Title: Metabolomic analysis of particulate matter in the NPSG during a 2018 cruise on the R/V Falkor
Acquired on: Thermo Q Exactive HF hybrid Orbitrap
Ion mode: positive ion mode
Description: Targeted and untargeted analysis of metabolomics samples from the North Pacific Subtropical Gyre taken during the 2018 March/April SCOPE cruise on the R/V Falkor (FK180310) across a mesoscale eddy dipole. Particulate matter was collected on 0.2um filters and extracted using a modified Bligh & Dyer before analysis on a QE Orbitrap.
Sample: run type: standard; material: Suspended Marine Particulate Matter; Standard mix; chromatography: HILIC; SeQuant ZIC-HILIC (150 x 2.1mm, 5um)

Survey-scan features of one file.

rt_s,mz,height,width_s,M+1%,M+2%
413,135.067,5.4e4,45,-,-
415,275.099,7.2e4,13,-,-
415,105.045,5.0e4,12,-,-
416,374.217,5.5e4,7,-,-
416,232.191,5.0e4,14,-,-
417,153.102,4.2e4,15,-,-
418,196.133,5.1e4,60,-,-
418,128.954,4.5e4,5,-,-
418,360.201,4.0e4,6,-,-
419,244.191,5.3e4,44,-,-
419,167.154,5.0e4,35,-,-
419,121.958,4.7e4,7,-,-
420,360.238,4.3e4,14,-,-
421,83.038,5.2e4,5,-,-
421,224.128,4.8e4,22,-,-
421,140.079,4.1e4,12,-,-
422,157.170,7.0e4,71,-,-
422,148.087,4.8e4,15,-,-
422,169.069,4.2e4,11,-,-
422,139.052,3.8e4,11,-,-
422,159.117,3.8e4,7,-,-
425,374.217,5.2e4,18,-,-
425,197.081,4.4e4,8,-,-
425,225.123,4.1e4,10,-,-
425,272.149,5.0e4,7,-,-
425,156.991,4.9e4,5,-,-
425,172.181,4.8e4,16,-,-
425,179.997,4.5e4,8,-,-
425,85.029,4.2e4,8,-,-
425,223.987,3.9e4,5,-,-
425,147.113,3.5e4,6,-,-
426,275.149,4.5e4,6,-,-
426,183.113,4.5e4,4,-,-
427,151.098,4.6e4,28,-,-
428,357.191,5.3e4,11,-,-
428,243.207,4.8e4,30,-,-
428,184.097,4.2e4,9,-,-
428,214.144,4.2e4,10,-,-
429,116.118,5.2e4,29,-,-
429,188.092,5.2e4,16,-,-
429,127.062,4.4e4,15,-,-
429,161.133,4.4e4,16,-,-
429,262.129,3.8e4,8,-,-
430,167.143,5.2e4,23,-,-
430,331.175,5.0e4,10,-,-
430,83.038,4.9e4,5,-,-
430,376.196,4.7e4,10,-,-
430,142.123,4.7e4,31,-,-
430,232.191,4.7e4,9,-,-
430,145.086,4.1e4,7,-,-
430,335.189,4.0e4,6,-,-
430,166.050,3.7e4,12,-,-
431,418.243,4.9e4,9,-,-
431,257.102,4.6e4,14,-,-
431,270.012,4.5e4,17,-,-
431,95.546,3.8e4,12,-,-
433,128.082,6.3e4,24,-,-
433,126.091,4.5e4,14,-,-
434,88.040,5.6e4,35,-,-
434,122.105,3.8e4,5,-,-
436,128.954,6.9e4,12,-,-
436,158.081,5.5e4,25,-,-
436,165.064,5.3e4,24,-,-
436,121.958,4.8e4,13,-,-
436,64.016,4.2e4,7,-,-
437,148.097,4.5e4,22,-,-
437,199.169,4.4e4,15,-,-
437,138.099,4.3e4,14,-,-
438,83.038,5.1e4,9,-,-
438,111.039,4.1e4,9,-,-
439,422.238,4.2e4,9,-,-
440,190.083,7.1e4,32,-,-
440,167.093,4.8e4,17,-,-
441,96.045,5.1e4,62,-,-
441,334.222,4.4e4,5,-,-
442,83.086,4.5e4,6,-,-
442,107.049,4.4e4,24,-,-
442,83.018,4.2e4,6,-,-
442,105.045,3.8e4,11,-,-
443,272.149,6.6e4,37,-,-
443,212.074,6.2e4,7,-,-
443,163.098,5.2e4,44,-,-
443,325.201,5.2e4,21,-,-
443,332.170,5.1e4,42,-,-
443,290.269,5.1e4,104,-,-
443,198.149,4.9e4,24,-,-
443,304.212,4.1e4,9,-,-
444,173.117,5.5e4,73,-,-
444,106.065,5.4e4,36,-,-
444,105.954,5.2e4,81,-,-
444,108.081,5.2e4,106,-,-
444,232.191,5.0e4,12,-,-
444,324.077,4.5e4,16,-,-
445,274.128,4.4e4,8,-,-
445,275.091,6.2e4,128,-,-
445,278.211,5.9e4,92,-,-
445,223.987,4.9e4,15,-,-
445,123.112,4.9e4,5,-,-
445,96.089,4.6e4,25,-,-
445,193.086,4.5e4,9,-,-
445,340.348,4.5e4,36,-,-
445,271.190,4.4e4,6,-,-
445,222.170,4.2e4,24,-,-
445,257.102,4.0e4,5,-,-
446,104.126,7.7e4,13,-,-
446,122.969,7.5e4,6,-,-
446,189.087,5.8e4,11,-,-
446,374.217,5.7e4,16,-,-
446,164.107,5.1e4,20,-,-
446,410.238,4.9e4,16,-,-
446,195.088,4.6e4,23,-,-
446,128.107,4.4e4,7,-,-
448,415.104,5.9e4,12,-,-
448,236.149,4.9e4,27,-,-
450,172.116,9.6e4,170,-,-
451,242.139,5.4e4,26,-,-
451,138.027,4.9e4,34,-,-
451,132.066,4.7e4,12,-,-
451,64.016,4.6e4,25,-,-
451,225.123,4.2e4,6,-,-
452,128.082,5.4e4,7,-,-
452,244.191,5.0e4,7,-,-
452,175.112,4.8e4,40,-,-
452,138.103,4.1e4,7,-,-
452,218.103,3.9e4,5,-,-
452,171.138,3.6e4,7,-,-
453,188.092,5.2e4,19,-,-
453,143.107,5.1e4,32,-,-
453,161.133,4.7e4,15,-,-
453,422.238,4.3e4,30,-,-
454,186.160,9.5e4,56,-,-
454,214.108,4.7e4,11,-,-
454,117.102,4.7e4,15,-,-
454,259.154,4.4e4,8,-,-
454,228.232,4.1e4,8,-,-
455,221.117,5.9e4,23,-,-
455,309.041,5.3e4,37,-,-
455,360.201,5.1e4,37,-,-
455,264.181,5.1e4,30,-,-
455,271.117,4.4e4,34,-,-
455,121.958,4.2e4,14,-,-
455,136.087,4.3e4,16,-,-
456,357.098,4.3e4,10,-,-
456,172.181,4.3e4,17,-,-
457,139.050,8.1e4,24,-,-
457,244.118,5.3e4,67,-,-
457,83.038,4.8e4,12,-,-
459,251.164,4.6e4,24,-,-
459,83.086,4.6e4,14,-,-
460,185.154,6.2e4,81,-,-
460,135.067,5.8e4,16,-,-
460,338.181,4.8e4,23,-,-
460,107.049,4.6e4,26,-,-
461,253.180,6.2e4,68,-,-
461,116.118,5.6e4,35,-,-
461,226.107,5.1e4,46,-,-
461,236.149,4.9e4,18,-,-
461,228.131,4.9e4,25,-,-
461,346.186,4.5e4,8,-,-
461,142.123,4.4e4,17,-,-
461,114.066,3.7e4,19,-,-
462,140.107,3.8e4,5,-,-
463,95.049,9.5e4,8,-,-
463,418.243,4.1e4,10,-,-
464,152.047,4.7e4,15,-,-
464,140.079,4.0e4,7,-,-
464,121.958,3.5e4,5,-,-
465,338.217,5.3e4,45,-,-
465,334.222,5.0e4,26,-,-
465,172.133,5.0e4,45,-,-
465,137.132,4.1e4,5,-,-
465,123.964,3.7e4,11,-,-
465,127.112,6.7e4,155,-,-
465,331.175,5.8e4,43,-,-
465,147.080,5.1e4,7,-,-
465,197.081,4.8e4,5,-,-
465,237.112,4.6e4,24,-,-
465,163.133,3.7e4,9,-,-
466,269.035,7.9e4,161,-,-
466,374.217,4.3e4,6,-,-
468,340.348,4.2e4,15,-,-
469,327.180,5.9e4,13,-,-
469,167.093,5.1e4,26,-,-
469,376.196,4.7e4,23,-,-
469,158.081,4.6e4,18,-,-
469,280.099,4.5e4,9,-,-
469,127.050,4.2e4,10,-,-
470,188.092,5.0e4,16,-,-
471,130.050,6.0e4,8,-,-
471,149.133,4.9e4,58,-,-
471,437.996,4.8e4,13,-,-
471,357.191,4.2e4,21,-,-
471,172.181,4.1e4,15,-,-
471,140.107,4.0e4,15,-,-
472,167.143,4.7e4,29,-,-
472,132.066,4.3e4,10,-,-
472,105.045,3.7e4,8,-,-
473,95.049,8.1e4,11,-,-
473,325.201,4.0e4,15,-,-
474,73.065,5.4e4,37,-,-
